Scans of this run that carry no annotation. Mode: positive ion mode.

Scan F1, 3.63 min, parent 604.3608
89.0556:43 103.0382:29 113.0710:36 116.9104:36 133.0814:78 144.0751:28 164.0666:26 177.1127:100 182.1063:27 199.1244:41 219.1172:26 221.1380:64 237.1540:42 254.0494:26 265.1791:28 287.9385:27 309.1236:30 309.1953:29 331.1948:25 353.2129:28 406.0632:26 415.2578:45 422.8323:31 449.1596:27 472.2253:27 559.2208:32 581.0948:28 602.6185:34

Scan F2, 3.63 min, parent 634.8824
87.0470:8 89.0574:13 117.0918:8 133.0839:100 177.1088:63 188.1043:7 193.0448:16 221.1379:22 222.1770:12 252.1600:8 253.1668:8 254.1417:8 260.1606:8 265.1670:9 279.1475:8 287.1699:7 300.2084:12 305.1554:9 307.1706:7 309.1924:14 375.2143:10 466.0273:8 468.3023:7 480.2840:7 518.6266:8 604.2810:9 633.3416:37 634.8878:21

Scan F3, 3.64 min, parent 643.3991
89.0569:32 113.0507:7 124.0756:6 133.0844:50 134.0964:9 175.0920:11 177.1120:30 188.1125:7 195.0541:6 221.1353:28 309.1888:8 326.2130:6 342.1867:8 353.2206:6 361.7343:9 375.1438:6 409.1706:7 444.1890:6 569.3353:7 627.3738:6 634.8898:27 635.3956:36 635.8859:11 637.3723:9 637.8698:8 638.3777:9 641.3632:9 643.4070:100

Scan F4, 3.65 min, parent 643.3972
89.0550:30 117.0899:16 131.0685:24 133.0846:100 164.1049:21 177.1115:70 199.0992:14 221.1346:32 294.6756:14 309.1794:38 320.1798:17 368.1648:14 383.7522:16 437.2377:17 516.8711:20 525.1743:18 585.2640:15 609.4645:15 612.3410:14 625.4453:14 626.8732:13 634.8888:13 635.3784:17 635.4219:16 635.8929:37 637.3618:20 641.3035:14 641.4513:17

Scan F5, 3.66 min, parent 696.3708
130.0441:63 145.0875:65 146.0930:79 206.9872:52 211.1331:49 229.1281:47 237.0798:100 255.1085:48 263.0883:47 303.1233:54 317.0602:62 326.0734:44 343.2003:62 345.1812:56 349.1892:46 373.0626:43 376.9718:48 437.1189:53 443.0161:57 458.3210:58 466.1996:54 496.0426:44 549.7036:44 584.8378:54 667.3735:64 668.8481:45 682.7911:48 689.8807:47

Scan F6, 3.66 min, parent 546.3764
103.0736:20 133.0833:14 147.1037:28 177.1136:15 183.0982:17 205.1429:13 207.0731:12 209.0774:14 215.1381:14 228.1205:22 233.0756:11 235.1488:13 249.1413:20 261.0943:16 265.1490:12 305.0597:16 311.2092:16 338.0887:16 369.2696:13 429.1553:12 448.1407:13 499.3157:16 503.0733:14 513.6097:14 529.3582:54 530.3672:18 544.3028:19 546.3831:100

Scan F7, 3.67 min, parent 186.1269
97.0629:7 99.0630:4 100.0628:7 111.0606:7 118.9807:5 127.0889:4 127.9628:7 145.0990:12 163.0909:4 163.1144:81 163.8818:1 164.1218:5 169.1214:6 179.1077:2 183.1205:5 186.1278:100

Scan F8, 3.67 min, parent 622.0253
117.0552:6 207.1395:7 241.1681:6 249.9876:6 250.1167:5 256.0238:5 269.9464:7 274.2017:6 284.1115:8 335.0720:5 338.1773:5 374.9741:6 414.2462:6 414.9679:5 416.1720:6 456.9839:5 459.1251:5 477.0288:5 529.3054:5 540.0095:7 541.0023:5 543.2426:5 592.9962:5 601.5373:7 604.4280:5 608.0940:6 619.2680:5 622.0312:100

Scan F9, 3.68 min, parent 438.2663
89.0565:39 103.0599:12 103.0717:12 131.0765:13 133.0836:45 134.0910:16 142.0909:15 146.0930:18 170.0729:9 177.1099:40 178.1124:15 199.1323:8 203.1270:9 221.1362:10 249.1068:100 251.0980:12 252.1214:9 254.1430:15 267.1730:11 270.1950:10 275.1645:8 320.1080:11 338.2020:8 369.2335:13 374.1973:9 393.2011:12 419.2340:13 422.2087:9

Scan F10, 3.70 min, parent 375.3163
113.0551:5 147.0993:4 188.1620:100 188.8112:3 189.1663:19 189.2056:5 190.1710:2 192.7863:1 211.1482:5 211.2246:1 235.1626:5 239.0451:6 242.1858:3 252.1151:6 283.1381:5 291.2135:7 299.1358:3 311.1325:5 322.2068:5 323.0907:4 334.0669:3 357.1615:6 373.1834:14 373.2318:5

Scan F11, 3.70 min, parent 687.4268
133.0840:36 134.0849:36 144.0714:32 161.1154:20 177.1100:33 193.0447:26 219.1344:29 228.2441:23 276.1458:18 303.1999:22 310.1986:20 317.1676:18 319.1926:26 346.2233:21 347.1416:19 375.2070:17 404.2419:17 435.1616:17 480.2398:20 596.2393:20 629.2997:18 655.3324:21 662.0424:18 678.9106:37 679.4229:43 679.9855:22 684.3577:18 687.4326:100

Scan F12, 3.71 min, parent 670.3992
89.0595:55 117.0865:29 133.0821:100 145.0883:22 177.1113:23 199.1172:29 213.1582:25 223.1486:21 225.0972:27 265.1589:19 266.0812:19 283.1654:30 309.1870:48 317.1784:22 321.2379:19 325.1281:18 361.1765:19 369.1514:25 377.1383:39 391.2051:19 457.1997:20 513.2114:23 522.2912:22 529.3644:27 562.3392:20 569.1094:19 607.3110:20 651.3145:32

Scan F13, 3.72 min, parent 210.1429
109.0256:8 135.0775:11 135.1151:9 153.0593:13 167.0835:7 174.1019:12 175.0896:18 181.1225:6 191.1050:10 210.1442:100

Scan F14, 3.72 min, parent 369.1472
99.0735:5 117.0874:4 133.0826:8 140.0644:4 149.0160:6 161.0880:4 177.1062:7 179.1009:4 182.0878:4 191.1282:4 193.0452:11 201.1245:4 205.0219:5 223.0893:4 226.1284:4 229.1937:4 245.1552:5 248.9193:3 257.1836:5 259.0786:4 288.1207:4 303.1838:5 333.1925:4 341.2152:3 351.1763:4 351.2159:4 367.2600:7 369.1502:100

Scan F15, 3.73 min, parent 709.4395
124.0783:24 133.0853:100 134.0764:21 147.0606:27 177.1147:32 178.1125:25 187.1008:30 214.0951:28 237.0720:51 281.0996:28 287.2063:21 391.1725:23 413.1790:22 468.3057:26 478.0615:26 548.0994:30 633.3860:27 653.2534:25 671.1116:26 693.4072:23 695.3805:24 696.3545:21 699.9221:27 702.4774:26 706.8511:24 707.3320:27 707.3901:54 709.4427:93

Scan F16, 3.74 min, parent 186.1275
109.0974:17 121.0986:15 125.0516:17 127.0898:27 129.9700:5 139.1088:14 145.1048:23 163.1120:100 181.1252:29 186.1270:21

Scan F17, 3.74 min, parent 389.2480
133.0846:9 165.1099:3 173.0825:4 173.1335:6 187.0746:6 193.0478:9 193.8371:1 213.1044:6 220.1493:6 228.1181:3 233.0791:2 261.1302:4 275.0930:6 282.1714:4 295.2153:5 309.1361:4 325.2117:5 329.1334:3 331.1423:6 336.2528:3 360.2286:4 373.1895:5 389.2494:100

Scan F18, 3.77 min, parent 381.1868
129.0490:6 145.0964:6 155.1013:6 163.1107:7 167.0853:5 169.1205:5 191.1041:100 192.1083:11 197.1324:6 203.0743:6 204.1070:5 211.1108:6 219.1033:8 220.1027:6 225.1604:7 227.1166:5 237.1060:9 243.1372:6 254.1701:6 264.0643:5 287.1543:5 317.1737:24 317.2177:10 335.1840:8 345.1722:15 347.1762:8 379.2355:7 381.1887:8

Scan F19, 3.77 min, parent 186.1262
90.0429:12 95.0819:12 121.0642:8 127.0924:17 129.8628:2 132.9521:3 145.1004:25 145.9291:8 148.1014:13 163.1140:100 164.1130:11 168.0956:10 181.1232:11

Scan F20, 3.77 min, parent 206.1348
76.0716:8 102.0566:11 115.0562:11 131.0726:10 170.1147:7 179.0331:19 188.1307:9 206.1370:100

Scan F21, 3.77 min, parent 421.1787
83.0422:14 89.0543:15 158.9614:20 160.0780:16 207.1061:18 237.1134:16 265.1459:24 295.1323:20 298.6732:24 305.1537:13 322.1412:10 332.1695:18 349.1557:19 352.2596:16 374.1643:15 375.2603:15 375.9205:10 413.7714:16 418.6712:31 419.1525:19 419.1952:23 419.2312:25 421.1809:100

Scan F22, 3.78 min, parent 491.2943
89.0576:78 104.0426:16 117.0918:21 133.0845:100 134.0839:12 144.0817:15 146.0895:26 155.0974:29 159.0747:13 168.1033:12 175.0950:14 177.1111:70 193.0470:22 199.1213:32 261.1334:15 265.1578:18 278.1932:12 301.1263:13 310.9442:12 327.2056:15 353.2143:12 374.2441:12 424.2590:13 436.2662:14 452.1740:13 471.7664:13 481.2787:16 489.2361:24

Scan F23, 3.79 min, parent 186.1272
85.1093:10 89.0399:7 99.0619:9 99.9684:7 127.0933:13 145.1004:16 145.1176:6 145.9297:6 146.1065:10 160.1037:10 161.9661:7 163.1157:100 164.1149:27 165.1094:5 169.0826:8 181.1235:42 186.1303:53

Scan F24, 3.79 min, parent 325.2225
91.0562:12 194.9512:13 195.0932:8 209.0988:6 219.1743:9 233.1490:10 241.1610:11 255.1778:6 262.1507:12 273.1835:9 283.1498:9 284.1359:11 285.0726:6 285.8708:8 291.1645:7 325.2255:100

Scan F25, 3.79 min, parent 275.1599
121.0629:19 139.0704:27 150.9760:19 191.9358:14 212.1582:17 213.1586:20 217.0383:15 217.1232:14 220.1754:12 229.1546:20 235.1955:4 240.1508:13 257.1613:21 275.1602:100

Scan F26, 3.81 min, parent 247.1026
149.0641:40 156.9831:61 187.0959:100 202.1220:75 209.9831:86 229.1377:47 241.0138:95

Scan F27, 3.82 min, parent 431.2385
117.0871:15 141.1087:18 145.0865:15 146.0955:21 167.1100:20 173.0802:21 177.1260:24 193.0480:100 193.0917:20 194.0531:18 195.0559:17 207.1102:19 219.1332:21 228.1196:30 231.1666:24 237.0747:24 281.0940:14 335.1844:33 365.1833:15 383.2804:18 394.2633:21 412.2986:18 414.2162:18 425.2001:16 429.1390:16 429.1680:19 429.2560:39 429.2944:20

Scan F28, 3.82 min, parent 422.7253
89.0550:26 101.0590:29 131.0811:27 133.0825:33 138.0321:38 145.0886:24 177.1061:46 183.1143:30 193.0480:100 210.1147:35 215.1027:27 223.1548:27 227.1696:25 262.1214:31 268.0896:33 307.1434:25 318.0265:30 328.1913:29 331.1234:35 336.1914:27 371.2606:25 387.1912:42 391.1624:24 405.2217:35 407.2347:28 414.2891:34 420.1718:27 421.1821:61

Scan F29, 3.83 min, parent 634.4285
87.0419:20 88.1152:19 89.0543:20 103.0767:39 117.0897:30 133.0855:60 147.0949:28 191.1183:21 222.0991:23 246.9529:22 247.1531:24 269.0960:37 299.1682:22 306.1398:34 331.1945:26 337.1659:20 343.1217:21 377.6671:30 403.1871:19 448.2664:20 462.7202:21 466.2691:20 493.2153:27 553.6468:26 567.8208:32 610.3407:24 617.3588:23 634.4323:100

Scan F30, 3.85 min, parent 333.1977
91.0516:55 105.0648:40 163.0699:72 167.1074:44 174.1024:66 174.9895:46 177.0908:62 189.1227:84 203.1027:62 210.0982:53 211.1498:50 217.1202:43 220.0958:63 227.1323:55 229.1231:47 236.1488:67 269.1969:69 270.1638:72 275.1685:75 285.1897:82 287.2061:62 289.2253:51 297.1814:41 303.1932:94 311.1845:65 315.1917:100 316.2681:51 331.1866:43

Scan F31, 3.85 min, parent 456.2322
101.0603:9 103.0739:13 133.0885:17 148.0812:11 149.0224:22 159.1002:11 163.1310:9 174.1310:9 193.0470:100 193.0848:11 195.0574:12 225.0675:12 228.1184:10 237.0795:19 238.0746:10 247.0631:11 253.1090:10 259.1199:11 269.0934:9 274.1558:11 281.2003:12 289.2209:8 307.1650:12 332.1624:11 360.2661:8 393.2316:9 450.2618:15 453.2456:14

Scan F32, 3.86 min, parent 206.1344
128.9838:11 189.1254:15 206.1383:100

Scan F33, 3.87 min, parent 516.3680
116.0802:28 129.0609:31 133.0790:30 141.1220:30 185.0899:37 188.0937:31 191.0865:32 198.1062:24 200.0674:27 205.1160:28 219.1546:33 228.1262:30 235.1250:28 237.0711:65 249.1492:24 252.1669:28 263.1740:36 268.1697:33 291.0735:24 341.0387:23 349.1700:25 373.1920:23 423.3151:50 429.0533:26 474.2048:23 499.3535:100 500.3440:37 514.3620:39

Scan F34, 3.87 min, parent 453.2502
86.0623:31 89.0568:69 103.0635:25 121.0357:28 139.0420:28 157.0704:20 159.0994:27 161.1155:27 180.9889:25 184.1311:21 189.0891:19 193.0480:100 194.0542:20 221.1350:31 228.1211:67 237.1696:20 239.0749:27 253.0661:20 263.1834:22 293.2118:26 309.1407:22 369.2254:21 370.1874:31 383.2007:33 405.2885:22 413.1804:24 416.2261:21 416.2608:23

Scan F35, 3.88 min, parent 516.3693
89.0582:27 90.0573:10 103.0726:31 115.0688:12 129.0524:15 147.0971:18 161.1150:29 194.1520:10 223.1405:10 233.1317:10 249.1660:10 255.0069:11 263.1829:30 265.1201:15 278.2036:11 311.1387:10 329.1271:13 347.1452:11 350.1410:10 364.6744:10 425.2339:10 472.2664:11 479.1973:10 479.2379:11 499.3474:100 500.2714:11 500.3548:12 516.3738:98

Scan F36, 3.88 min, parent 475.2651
89.0568:36 133.0851:26 143.0504:10 177.1090:10 191.1007:7 193.0466:100 194.0512:8 204.1381:10 221.1348:8 232.1246:7 234.0913:7 237.0736:40 278.1898:8 284.1495:9 285.1699:15 287.9380:7 348.1901:10 351.1283:11 379.0135:7 417.8929:7 436.2265:8 455.3231:9 456.7426:13 457.0014:10 457.2396:12 465.7614:8 466.7540:19 473.2316:10

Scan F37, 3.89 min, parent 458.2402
87.0489:14 89.0562:35 133.0845:100 149.0198:11 152.0531:17 170.0725:16 177.1094:31 184.1386:11 191.1041:14 193.0201:13 193.0474:38 199.1245:15 213.0677:15 237.0750:28 281.0955:28 298.1722:19 307.1852:18 328.1455:23 340.2120:15 349.2052:11 350.1874:11 353.2121:14 358.1675:13 364.2294:15 372.1845:17 439.2430:17 441.7475:12 447.2325:12

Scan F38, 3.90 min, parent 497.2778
89.0588:5 133.0860:13 149.0227:7 151.0831:4 175.0980:7 177.1126:3 178.1111:5 193.0480:100 194.0517:8 195.0545:4 237.0764:20 238.0731:4 243.1603:4 247.1296:3 261.1320:4 276.1537:4 281.0989:3 283.1572:3 331.1356:4 369.1479:4 371.1820:4 459.1422:3 479.7535:4 488.7663:13 489.2707:5 491.2489:4 491.7436:5 495.2164:4

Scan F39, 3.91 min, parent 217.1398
95.0844:6 97.0612:17 101.0537:8 119.0822:3 122.1094:16 135.1156:14 153.1239:18 170.1166:7 199.1357:35 199.1696:15 217.1414:100

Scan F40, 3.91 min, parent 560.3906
89.0568:34 103.0407:52 104.0761:34 131.1028:46 133.0839:29 145.0819:28 147.0796:34 147.0991:51 161.1131:37 173.0883:37 174.0487:31 191.1261:44 205.1408:29 235.1481:30 268.9711:34 275.1475:31 300.1063:42 306.1617:28 333.2318:41 363.1987:39 365.2532:40 415.2624:42 458.1241:31 502.7608:48 541.3027:35 543.3755:100 554.3317:34 558.8034:43

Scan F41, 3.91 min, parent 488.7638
87.0423:11 101.0572:10 133.0831:40 147.1006:12 150.0323:10 166.9102:10 175.0932:9 177.1132:14 193.0490:100 194.0465:16 195.0522:14 217.1478:14 221.1367:24 237.0677:26 238.0810:12 243.0930:16 287.1755:10 296.1249:10 303.9838:12 338.1344:10 345.0296:10 416.1934:11 419.2706:13 453.2837:10 457.2023:10 469.2863:11 486.3193:19 486.3566:11

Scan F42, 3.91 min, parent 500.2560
87.0409:9 89.0542:20 115.0692:10 133.0846:22 149.0198:13 193.0459:100 194.0501:28 208.0935:9 219.1404:10 234.1425:11 237.0729:45 267.1060:10 279.1667:9 281.0977:8 315.1503:13 348.1854:10 358.1593:10 370.1582:8 384.0041:10 391.0199:10 415.2551:10 420.3307:8 478.1562:9 489.2762:9 489.7859:10 491.2077:11 491.2527:20 491.7499:17

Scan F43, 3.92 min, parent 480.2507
80.0504:22 89.0556:27 132.0705:17 133.0855:77 134.0832:19 140.0672:17 141.0646:19 149.0202:17 151.0944:29 174.0726:16 177.1100:85 193.0477:100 196.0866:24 211.0647:20 221.1073:20 221.1359:30 228.0741:22 237.0767:99 238.0755:31 255.1018:17 263.1488:20 309.2003:31 349.1841:21 374.1878:17 387.1706:22 396.6834:17 409.9939:19 477.2459:19

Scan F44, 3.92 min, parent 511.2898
89.0565:14 101.0578:12 110.0335:15 133.0821:20 133.1042:8 149.0208:14 175.0943:8 177.1043:10 193.0475:100 194.0538:24 202.0416:7 223.1637:8 228.1211:7 237.0743:80 238.1292:10 251.1541:7 288.0990:9 309.1871:13 321.0978:10 397.2509:7 400.9465:8 458.2113:7 468.9802:8 479.0908:8 488.9697:8 490.7237:8 508.3393:9 509.4012:7

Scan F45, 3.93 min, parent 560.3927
89.0573:66 101.0578:26 133.0839:53 147.0959:51 148.9818:24 157.0809:25 175.0936:28 188.0567:21 189.1075:35 191.1364:29 193.0473:34 203.0660:23 217.1211:26 221.1392:22 257.0004:26 275.1216:25 327.1915:27 353.1872:21 363.1729:29 409.2504:26 435.2877:21 466.1906:30 467.3068:23 514.2561:24 533.1720:22 541.3351:26 543.3743:100 557.3387:28

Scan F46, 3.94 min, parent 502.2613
87.0416:11 89.0594:28 103.0718:10 104.0395:10 133.0845:60 149.0185:25 177.0889:13 177.1102:49 193.0483:100 194.0553:26 237.0752:59 237.1324:12 237.9275:10 251.0760:14 279.0852:12 284.1310:13 299.1485:12 301.1458:9 301.2205:13 311.2080:11 319.1646:10 365.1451:9 438.2241:10 485.2469:12 486.7478:14 491.7538:12 500.2122:14 500.2972:10

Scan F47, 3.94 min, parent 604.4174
87.0805:14 89.0577:14 103.0387:11 124.0746:11 131.0653:19 133.0831:32 133.1076:12 171.0667:11 177.1098:16 221.1422:11 232.1571:13 259.1212:10 265.1349:11 276.1540:10 364.6694:12 373.2080:13 389.1884:10 393.2082:14 493.2581:12 548.0283:13 548.2159:13 555.6757:11 568.2910:12 587.3890:25 588.3986:14 593.0992:11 602.4128:24 604.4210:100

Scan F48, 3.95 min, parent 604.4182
89.0571:16 103.0370:45 113.0661:18 121.0606:14 133.0859:45 159.1055:14 169.0875:13 175.0895:14 193.0410:20 205.1417:15 219.1749:17 229.1342:18 235.1183:13 235.1503:14 248.1406:22 283.1714:15 307.2057:16 322.1705:17 351.2363:18 371.1903:16 483.0157:21 568.2825:15 587.3984:14 589.4144:19 590.4092:14 601.3167:13 602.3635:32 604.4222:100

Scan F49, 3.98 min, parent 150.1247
91.0507:37 119.0841:23 131.9990:7 150.1266:100

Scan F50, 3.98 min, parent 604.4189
89.0516:70 103.0710:34 107.0515:31 133.0831:100 175.1266:28 191.1197:33 205.1258:43 249.1658:68 253.0933:36 258.9333:48 263.1856:65 265.1290:51 287.1379:33 309.7122:38 310.9408:33 315.1628:28 321.1927:49 351.2425:48 398.1790:39 400.9015:41 413.2634:32 457.1003:28 466.9897:42 506.1027:40 555.3442:37 587.3965:94 588.3676:39 602.3896:75

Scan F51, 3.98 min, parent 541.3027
89.0563:18 103.0386:35 113.0538:16 124.0751:24 147.0630:21 149.0222:24 177.1401:18 178.1074:18 193.0474:100 193.9699:18 228.1207:16 237.0732:59 243.1544:16 263.1841:20 275.1230:26 276.1055:17 279.1528:20 281.1034:18 319.1748:19 321.8417:27 325.1236:18 348.1361:19 355.1082:25 360.9030:22 450.7593:25 523.7836:18 535.2736:18 539.2631:24

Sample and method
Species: Homo sapiens
MS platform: maXis
Study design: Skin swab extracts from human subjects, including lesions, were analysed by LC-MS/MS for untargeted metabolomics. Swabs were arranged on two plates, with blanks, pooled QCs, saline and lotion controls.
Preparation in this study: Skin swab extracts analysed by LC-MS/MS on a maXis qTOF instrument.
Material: skin swab extract
Title: skin swabs
Keywords: skin swabs, lesions
